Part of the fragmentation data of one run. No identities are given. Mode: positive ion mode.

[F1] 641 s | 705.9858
strong (>30%): 144.0758 177.1131 133.0864 166.0898 377.2102 178.1107 188.1037 210.1214 221.1364 333.1889

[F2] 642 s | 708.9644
strong (>30%): 708.9646
medium (5-30%): 133.0857 144.0781 177.1109 122.0644 377.2159
weak (<5%): 419.2216 166.0888 471.3264 188.1015

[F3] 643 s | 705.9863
strong (>30%): 133.0861 177.1116 144.0741 166.0922 377.2148 221.1377 333.1857
medium (5-30%): 375.1936 232.1275 210.1169

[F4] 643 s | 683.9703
strong (>30%): 177.1120 166.0867 133.0881 188.1014 377.2145 144.0776 221.1414 333.1888 232.1244 375.1992

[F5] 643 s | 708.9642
strong (>30%): 708.9631
medium (5-30%): 177.1136 188.1064 133.0840 333.1884 221.1363

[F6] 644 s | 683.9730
strong (>30%): 133.0849 177.1115 188.1016 144.0763 166.0898
medium (5-30%): 377.2193 265.1712 314.2396 527.3962 210.1141

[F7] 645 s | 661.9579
strong (>30%): 177.1127 166.0909 144.0777 133.0861 210.1159 188.1060 657.3593
medium (5-30%): 155.0985 175.0961 377.2126

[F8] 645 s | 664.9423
strong (>30%): 664.9380
medium (5-30%): 144.0751 133.0859 177.1124
weak (<5%): 166.0876 377.2173 421.2392 188.1040 221.1387 427.2955

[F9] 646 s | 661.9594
strong (>30%): 133.0860 177.1127 144.0769 166.0887 188.1019 659.4695
medium (5-30%): 221.1374 377.2156 613.3367 178.1142

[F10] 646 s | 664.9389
strong (>30%): 664.9390
medium (5-30%): 177.1128 133.0859 188.1022
weak (<5%): 166.0895 221.1338 377.2144 378.2117 441.3152

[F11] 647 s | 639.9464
strong (>30%): 177.1112 133.0871 188.1025 166.0896 144.0767 333.1884 221.1392
medium (5-30%): 377.2179 469.3483 421.2402

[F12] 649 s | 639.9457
strong (>30%): 177.1111 133.0851 144.0770 210.1160 221.1372 166.0903 377.2184 333.1895 188.1001 421.2445

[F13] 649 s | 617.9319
strong (>30%): 615.4417 133.0858 144.0759 177.1128
medium (5-30%): 166.0904 188.1047 333.1905 377.2147 221.1385 421.2441

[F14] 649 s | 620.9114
strong (>30%): 620.9121
medium (5-30%): 133.0845 166.0872 177.1130
weak (<5%): 377.2128 210.1161 333.1880 144.0772 421.2360 485.3476

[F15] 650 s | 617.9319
strong (>30%): 615.4456 133.0851 177.1119 144.0760 613.3433 333.1855 166.0889 421.2385 377.2160 155.0985

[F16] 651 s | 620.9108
strong (>30%): 620.9106
medium (5-30%): 177.1117 133.0866 221.1372 144.0756
weak (<5%): 129.0727 333.1857

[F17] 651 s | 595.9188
strong (>30%): 177.1109 166.0890 133.0835 144.0778 421.2391 210.1139 221.1371 377.2133 188.1005 305.1545

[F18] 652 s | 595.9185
strong (>30%): 177.1121 133.0858 144.0766 377.2127 221.1397 166.0877 210.1144 333.1909 419.2316 421.2402

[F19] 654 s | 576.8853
strong (>30%): 576.8824
medium (5-30%): 133.0873 166.0888 177.1139 569.3065 507.2731

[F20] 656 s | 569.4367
strong (>30%): 569.4344
medium (5-30%): 177.1110 133.0844 155.0985

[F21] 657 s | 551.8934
strong (>30%): 133.0865 177.1106 144.0755 166.0891 377.2173 221.1362 333.1865 188.1019
medium (5-30%): 471.3329 525.2880

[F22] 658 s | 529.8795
strong (>30%): 133.0864 527.4050 177.1101 144.0762 377.2161 333.1871 221.1393 421.2338 166.0892 525.2911

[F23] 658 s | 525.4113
strong (>30%): 525.4105
weak (<5%): 177.1137

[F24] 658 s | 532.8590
strong (>30%): 532.8552
medium (5-30%): 133.0881 177.1113 525.2864

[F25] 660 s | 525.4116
strong (>30%): 525.4102
medium (5-30%): 115.0746

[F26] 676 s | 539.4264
strong (>30%): 539.4266

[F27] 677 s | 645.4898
strong (>30%): 645.4898
weak (<5%): 642.9394

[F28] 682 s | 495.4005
strong (>30%): 495.4013
medium (5-30%): 309.2777
weak (<5%): 310.2798

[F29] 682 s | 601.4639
strong (>30%): 601.4626
weak (<5%): 599.4449

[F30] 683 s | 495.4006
strong (>30%): 495.4012
medium (5-30%): 309.2768

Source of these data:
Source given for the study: Homo sapiens
Instrument: maXis
This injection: health: no asthma; material: child mattress dust
Project: Mattress Dust
